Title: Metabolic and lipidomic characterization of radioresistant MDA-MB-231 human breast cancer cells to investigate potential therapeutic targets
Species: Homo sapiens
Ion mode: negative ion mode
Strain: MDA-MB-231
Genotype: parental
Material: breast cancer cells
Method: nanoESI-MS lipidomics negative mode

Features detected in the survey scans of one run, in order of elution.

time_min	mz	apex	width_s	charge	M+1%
0.22	1037.8	3.8e3	3	-	-
0.22	792.5	3.8e3	5	-	-
0.22	1066.0	3.6e3	5	-	-
0.22	775.6	3.1e3	4	-	-
0.22	831.5	3.0e3	4	-	-
0.22	533.5	3.0e3	8	-	-
0.22	550.0	2.9e3	10	-	-
0.22	716.6	2.9e3	2	-	-
0.22	862.4	2.6e3	4	-	-
0.22	615.4	2.3e3	1	-	-
0.22	758.1	4.8e3	7	-	-
0.22	588.0	4.7e3	17	-	-
0.22	578.0	3.4e3	9	-	-
0.22	804.4	3.3e3	6	-	-
0.22	639.9	2.6e3	7	-	-
0.22	1063.8	2.6e3	6	-	-
0.22	846.5	2.5e3	3	-	-
0.22	757.4	2.5e3	9	-	-
0.22	842.4	2.4e3	9	-	-
0.22	888.6	3.6e3	7	-	-
0.22	834.2	3.4e3	2	-	-
0.22	615.1	2.9e3	5	-	-
0.22	832.7	2.8e3	4	-	-
0.22	1063.4	2.8e3	10	-	-
0.22	722.6	2.4e3	1	-	-
0.22	1013.6	2.3e3	7	1	95
0.22	583.0	5.4e3	9	-	-
0.22	607.9	4.5e3	2	-	-
0.22	592.1	3.5e3	8	-	-
0.22	887.0	3.2e3	1	-	-
0.22	778.5	2.5e3	4	-	-
0.22	1087.5	2.4e3	8	-	-
0.23	818.5	6.0e3	11	-	-
0.23	750.6	3.3e3	7	-	-
0.23	618.2	3.1e3	2	1	54
0.23	616.4	3.3e3	2	-	-
0.23	616.9	3.1e3	14	-	-
0.23	1038.8	3.0e3	5	-	-
0.23	576.0	2.9e3	9	-	-
0.23	1046.1	2.9e3	16	-	-
0.23	639.9	2.8e3	6	-	-
0.23	507.1	2.4e3	7	-	-
0.23	836.5	4.8e3	12	-	-
0.23	539.4	4.6e3	1	-	-
0.23	810.1	4.2e3	12	-	-
0.23	593.3	2.7e3	5	-	-
0.23	822.6	2.6e3	2	-	-
0.23	559.2	5.9e3	2	-	-
0.23	819.6	4.7e3	2	-	-
0.23	596.2	4.6e3	8	-	-
0.23	559.9	4.5e3	9	-	-
0.23	1040.5	4.3e3	5	-	-
0.23	864.6	3.8e3	4	-	-
0.23	822.5	3.3e3	7	-	-
0.23	762.4	3.0e3	10	-	-
0.23	635.3	3.0e3	1	1	60
0.23	569.2	2.8e3	7	-	-
0.23	889.5	2.4e3	3	-	-
0.23	616.0	4.9e3	13	-	-
0.23	861.6	4.3e3	3	-	-
0.23	590.0	3.1e3	10	-	-
0.23	1014.6	2.8e3	5	1	86
0.23	844.8	2.5e3	4	-	-
0.23	845.5	2.4e3	10	-	-
0.24	787.8	5.8e3	3	-	-
0.24	834.7	3.4e3	4	-	-
0.24	632.9	3.3e3	7	1	59
0.24	578.4	3.2e3	3	-	-
0.24	831.4	3.0e3	5	-	-
0.24	836.1	2.9e3	7	-	-
0.24	764.5	2.8e3	5	1	67
0.24	863.6	5.7e3	5	-	-
0.24	606.4	3.9e3	4	-	-
0.24	888.0	3.6e3	1	-	-
0.24	889.6	3.2e3	6	-	-
0.24	777.5	2.8e3	9	1	78
0.24	767.7	2.6e3	7	-	-
0.24	847.5	2.4e3	5	-	-
0.24	716.5	2.3e3	3	-	-
0.24	582.4	5.6e3	3	-	-
0.24	794.4	4.9e3	3	-	-
0.24	748.6	4.6e3	8	1	50
0.24	534.0	4.3e3	11	-	-
0.24	1042.7	4.1e3	11	-	-
0.24	567.2	4.0e3	7	-	-
0.24	810.2	3.7e3	13	-	-
0.24	722.6	3.6e3	2	1	49
0.24	540.2	3.6e3	4	-	-
0.24	719.6	3.3e3	3	-	-
0.24	568.4	3.3e3	1	-	-
0.24	533.1	3.0e3	7	-	-
0.24	837.4	2.6e3	7	-	-
0.24	832.1	2.4e3	1	-	-
0.24	796.6	3.2e3	2	-	-
0.24	578.1	4.3e3	8	-	-
0.24	888.7	3.7e3	4	-	-
0.24	818.2	3.7e3	2	-	-
0.24	613.8	2.7e3	7	-	-
0.24	1062.7	2.7e3	1	-	-
0.24	768.6	2.4e3	2	-	-
0.25	784.6	3.5e3	2	-	-
0.25	838.6	2.6e3	7	-	-
0.25	886.6	5.8e3	4	-	-
0.25	795.4	2.6e3	11	-	-
0.25	761.2	6.2e3	6	-	-
0.25	863.7	6.0e3	4	-	-
0.25	759.7	5.5e3	3	-	-
0.25	759.3	4.5e3	9	-	-
0.25	549.8	3.1e3	1	-	-
0.25	631.0	3.0e3	13	-	-
0.25	889.8	2.9e3	1	-	-
0.25	512.2	2.9e3	1	-	-
0.25	508.4	2.7e3	3	-	-
0.25	768.4	2.6e3	4	-	-
0.25	579.0	3.0e3	11	-	-
0.25	1053.3	2.4e3	1	-	-
0.26	608.2	5.9e3	7	-	-
0.26	1041.3	4.3e3	6	-	-
0.26	832.3	3.5e3	4	-	-
0.26	593.4	3.3e3	1	-	-
0.26	776.6	3.2e3	7	-	-
0.26	600.0	2.8e3	7	1	56
0.26	1067.5	3.9e3	6	-	-
0.26	606.4	3.8e3	5	-	-
0.26	511.4	3.3e3	3	-	-
0.26	816.4	3.0e3	7	-	-
0.26	615.4	2.6e3	4	-	-
0.26	1089.7	2.5e3	1	-	-
0.26	539.0	5.8e3	10	-	-
0.26	508.6	3.5e3	2	-	-
0.26	1062.5	3.0e3	7	-	-
0.26	510.1	2.9e3	12	-	-
0.26	613.9	2.7e3	3	-	-
0.26	913.6	2.6e3	4	-	-
0.26	873.6	2.5e3	5	-	-
0.26	1013.6	2.4e3	8	-	-
0.26	814.4	2.4e3	6	-	-
0.26	1035.6	2.3e3	5	-	-
0.26	535.8	6.1e3	9	-	-
0.26	617.8	2.4e3	7	-	-
0.26	534.4	5.6e3	2	-	-
0.26	616.0	4.4e3	7	-	-
0.26	719.6	3.6e3	3	-	-
0.26	775.6	2.8e3	5	-	-
0.26	1069.6	2.6e3	3	-	-
0.26	774.3	2.6e3	3	-	-
0.26	840.4	2.5e3	8	-	-
0.27	591.1	3.4e3	11	-	-
0.27	746.6	3.4e3	6	-	-
0.27	1064.8	3.3e3	10	-	-
0.27	764.4	2.7e3	6	-	-
0.27	569.2	2.5e3	10	-	-
0.27	785.3	6.3e3	3	-	-
0.27	578.3	4.0e3	1	-	-
0.27	820.5	3.5e3	6	-	-
0.27	833.5	3.4e3	4	-	-
0.27	1066.4	3.4e3	7	1	86
0.27	1090.0	2.7e3	1	-	-
0.27	830.3	2.6e3	3	-	-
0.27	716.6	2.5e3	3	-	-
0.27	863.6	4.8e3	1	-	-
0.27	790.5	4.1e3	2	-	-
0.27	722.6	2.9e3	4	-	-
0.27	633.0	2.8e3	3	-	-
0.27	778.7	2.4e3	2	-	-
0.27	538.2	5.9e3	18	-	-
0.27	1040.6	3.8e3	4	-	-
0.27	1039.6	3.2e3	9	-	-
0.27	550.2	3.1e3	6	-	-
0.27	768.5	2.9e3	6	-	-
0.27	549.2	2.8e3	6	-	-
0.27	834.9	2.8e3	1	-	-
0.27	552.2	2.8e3	8	-	-
0.27	782.8	2.4e3	10	-	-
0.27	831.0	2.4e3	3	-	-
0.27	509.0	5.9e3	9	-	-
0.27	560.0	4.7e3	5	-	-
0.27	810.6	3.8e3	8	-	-
0.27	581.1	3.3e3	6	-	-
0.27	819.4	3.1e3	5	-	-
0.27	576.1	3.0e3	8	-	-
0.27	616.6	2.9e3	1	-	-
0.27	804.5	2.8e3	6	-	-
0.27	507.1	2.4e3	1	-	-
0.28	534.5	4.7e3	1	-	-
0.28	794.4	4.2e3	4	-	-
0.28	784.1	4.1e3	15	-	-
0.28	1037.3	3.0e3	6	-	-
0.28	1029.8	2.6e3	1	1	47
0.28	773.7	2.6e3	6	-	-
0.28	749.5	2.5e3	4	-	-
0.28	583.6	5.2e3	2	-	-
0.28	595.2	4.6e3	5	-	-
0.28	792.5	3.8e3	6	-	-
0.28	549.0	2.5e3	10	-	-
0.28	606.8	5.0e3	11	-	-
0.28	808.9	5.0e3	2	-	-
0.28	551.0	3.3e3	9	-	-
0.28	883.7	2.7e3	3	1	76
0.28	559.2	6.0e3	1	-	-
0.28	616.2	5.0e3	7	-	-
0.28	590.1	3.3e3	8	-	-
0.28	1038.3	3.2e3	9	-	-
0.28	861.8	3.0e3	2	-	-
0.28	774.5	2.8e3	8	-	-
0.28	745.6	2.6e3	6	-	-
0.28	859.7	2.4e3	3	-	-
0.29	832.4	3.2e3	11	-	-
0.29	618.1	2.9e3	11	-	-
0.29	1064.3	2.9e3	4	1	87
0.29	1087.9	2.9e3	1	-	-
0.29	821.5	2.6e3	11	-	-
0.29	582.2	4.6e3	11	-	-
0.29	888.7	4.0e3	6	-	-
0.29	1066.4	3.7e3	6	-	-
0.29	580.1	3.1e3	11	-	-
0.29	861.4	3.0e3	3	-	-
0.29	611.9	4.4e3	6	-	-
0.29	596.5	3.5e3	3	-	-
0.29	887.0	3.5e3	1	-	-
0.29	777.5	2.8e3	7	-	-
0.29	857.5	2.5e3	5	-	-
0.29	835.6	6.0e3	5	-	-
0.29	758.2	4.7e3	10	-	-
0.29	862.5	3.3e3	3	-	-
0.29	794.5	3.2e3	4	-	-
0.29	762.7	2.4e3	2	-	-
0.29	508.1	2.5e3	7	-	-
0.29	631.3	2.3e3	2	-	-
0.30	538.4	4.8e3	5	-	-
0.30	558.2	4.5e3	7	-	-
0.30	775.6	2.8e3	6	-	-
0.30	509.4	4.4e3	1	-	-
0.30	805.5	3.9e3	9	-	-
0.30	1064.6	3.2e3	5	-	-
0.30	804.5	2.9e3	5	-	-
0.30	817.4	2.6e3	9	-	-
0.30	639.8	2.5e3	10	-	-
0.30	812.5	2.4e3	7	-	-
0.30	808.1	6.3e3	17	-	-
0.30	861.6	4.7e3	6	-	-
0.30	510.2	3.7e3	10	-	-
0.30	556.6	3.6e3	3	-	-
0.30	1042.0	3.4e3	7	-	-
0.30	1068.7	2.6e3	15	-	-
0.30	811.6	2.6e3	12	-	-
0.30	732.3	2.4e3	7	-	-
0.30	560.5	5.4e3	3	-	-
0.30	558.0	3.7e3	7	-	-
0.30	591.1	2.9e3	10	-	-
0.30	846.4	2.4e3	3	-	-
0.30	534.3	4.4e3	3	-	-
0.30	774.6	3.6e3	6	-	-
0.30	1063.2	2.7e3	3	-	-
0.30	1068.2	2.6e3	6	-	-
0.30	744.7	2.5e3	3	-	-
0.30	811.8	2.3e3	2	-	-
0.31	594.9	3.8e3	4	-	-
0.31	837.6	3.8e3	7	1	55
0.31	557.6	3.6e3	7	-	-
0.31	1040.0	3.0e3	3	-	-
0.31	831.2	2.7e3	6	-	-
0.31	732.4	2.6e3	5	-	-
0.31	748.6	5.1e3	3	-	-
0.31	614.0	3.6e3	6	-	-
0.31	889.6	3.3e3	6	-	-
0.31	886.6	5.6e3	8	-	-
0.31	835.6	5.4e3	5	-	-
0.31	818.6	5.3e3	1	-	-
0.31	557.1	3.9e3	1	-	-
0.31	783.6	3.0e3	4	-	-
0.31	775.8	2.8e3	2	-	-
0.31	1014.4	2.5e3	2	-	-
0.31	747.7	6.2e3	1	-	-
0.31	509.1	5.7e3	10	-	-
0.31	568.2	4.6e3	4	-	-
0.31	758.3	4.6e3	8	-	-
0.31	615.0	3.1e3	7	-	-
0.31	1064.7	2.8e3	3	-	-
0.31	599.8	2.6e3	11	-	-
0.31	641.1	2.5e3	4	-	-
0.32	583.9	6.4e3	3	-	-
0.32	1065.6	3.4e3	3	1	76
0.32	719.6	3.1e3	4	-	-
0.32	748.3	3.0e3	2	-	-
0.32	816.5	2.9e3	5	1	44
0.32	507.4	2.8e3	2	-	-
0.32	533.4	2.8e3	6	-	-
0.32	613.0	4.0e3	16	-	-
0.32	540.4	3.3e3	2	1	43
0.32	750.5	3.2e3	3	-	-
0.32	790.1	2.9e3	1	-	-
0.32	610.6	5.6e3	6	-	-
0.32	596.2	5.2e3	9	-	-
0.32	580.5	3.5e3	13	-	-
0.32	552.1	2.7e3	6	-	-
0.32	776.7	2.6e3	3	-	-
0.32	1062.0	2.4e3	13	-	-
0.32	561.6	6.2e3	4	-	-
0.32	764.5	2.7e3	7	-	-
0.32	584.1	5.9e3	2	-	-
0.32	888.6	4.0e3	2	-	-
0.32	840.7	2.7e3	1	-	-
0.33	595.2	5.7e3	6	-	-
0.33	831.7	3.8e3	11	-	-
0.33	532.8	2.7e3	3	-	-
0.33	625.0	2.6e3	1	-	-
0.33	861.8	2.4e3	1	-	-
0.33	810.9	2.3e3	3	-	-
0.33	784.5	4.4e3	5	-	-
0.33	1043.7	3.2e3	10	-	-
0.33	792.5	3.2e3	2	-	-
0.33	746.5	2.9e3	6	-	-
0.33	579.2	2.5e3	3	-	-
0.33	716.6	2.4e3	4	-	-
0.33	744.6	2.4e3	3	-	-
0.33	863.7	5.6e3	2	-	-
0.33	511.1	5.3e3	11	-	-
0.33	589.1	4.8e3	4	-	-
0.33	819.5	4.3e3	3	1	51
0.33	861.6	3.8e3	4	-	-
0.33	549.1	3.3e3	8	-	-
0.33	887.0	3.0e3	1	-	-
0.33	1039.5	2.9e3	2	-	-
0.33	1062.5	2.6e3	10	-	-
0.33	616.6	2.6e3	3	-	-
0.33	808.7	5.2e3	14	-	-
0.33	761.8	4.5e3	2	-	-
0.33	1066.2	3.7e3	16	-	-
0.33	888.7	3.2e3	1	1	70
0.33	1038.9	3.1e3	6	-	-
0.33	598.1	2.8e3	8	-	-
0.33	641.1	2.5e3	3	-	-
0.33	749.6	2.5e3	3	-	-
0.34	611.7	4.1e3	6	-	-
0.34	1040.3	3.4e3	5	-	-
0.34	837.6	3.2e3	9	-	-
0.34	578.1	4.4e3	8	-	-
0.34	864.6	4.0e3	9	-	-
0.34	818.6	4.0e3	1	-	-
0.34	791.3	3.2e3	13	-	-
0.34	844.6	2.8e3	7	-	-
0.34	832.9	2.8e3	7	-	-
0.34	1012.5	2.6e3	9	-	-
0.34	718.6	5.9e3	9	-	-
0.34	588.8	3.6e3	3	-	-
0.34	747.3	3.0e3	2	-	-
0.34	593.4	2.9e3	2	-	-
0.34	1065.9	2.8e3	4	-	-
0.34	569.2	2.6e3	8	-	-
0.34	1095.7	2.5e3	1	-	-
0.34	1087.3	2.5e3	5	-	-
0.34	1014.5	2.3e3	9	-	-
0.34	758.9	4.3e3	11	-	-
0.34	805.9	3.6e3	7	-	-
0.34	606.3	3.5e3	2	-	-
0.34	1038.5	3.1e3	13	-	-
0.34	615.5	2.8e3	3	-	-
0.34	1015.8	2.4e3	4	-	-
0.34	817.5	2.3e3	2	-	-
0.35	567.4	5.0e3	2	-	-
0.35	557.0	4.8e3	13	-	-
0.35	583.6	3.9e3	1	-	-
0.35	1012.6	2.7e3	8	-	-
0.35	838.5	2.7e3	2	-	-
0.35	778.5	2.3e3	3	-	-
0.35	608.3	5.5e3	6	-	-
0.35	748.7	3.8e3	3	-	-
0.35	576.0	3.7e3	3	-	-
0.35	551.2	3.3e3	5	-	-
0.35	1063.4	3.3e3	7	-	-
0.35	774.5	2.7e3	2	-	-
0.35	1035.7	2.6e3	6	1	86
0.35	836.6	4.9e3	7	-	-
0.35	818.4	4.8e3	7	-	-
0.35	844.4	2.9e3	4	-	-
0.35	511.0	4.8e3	7	-	-
0.35	558.2	4.3e3	6	-	-
0.35	578.3	3.6e3	1	-	-
0.35	1067.0	3.0e3	3	-	-
0.35	774.8	2.9e3	3	-	-
0.35	886.7	5.9e3	2	-	-
0.35	595.2	4.9e3	5	-	-
0.35	1040.7	4.1e3	7	-	-
0.35	540.2	3.9e3	9	-	-
0.35	810.6	3.3e3	2	-	-
0.35	804.5	2.8e3	6	-	-
0.35	791.7	2.7e3	6	-	-
0.35	1088.5	2.7e3	5	-	-
0.35	1088.2	2.6e3	4	-	-
0.35	866.5	2.4e3	1	-	-
0.35	577.1	2.4e3	10	-	-
0.36	588.0	4.8e3	3	-	-
0.36	550.1	3.4e3	3	-	-
0.36	617.1	3.3e3	12	-	-
0.36	761.2	6.3e3	10	1	48
0.36	631.1	3.5e3	5	-	-
0.36	806.1	3.0e3	11	-	-
0.36	634.1	2.9e3	8	-	-
0.36	510.1	2.9e3	9	-	-
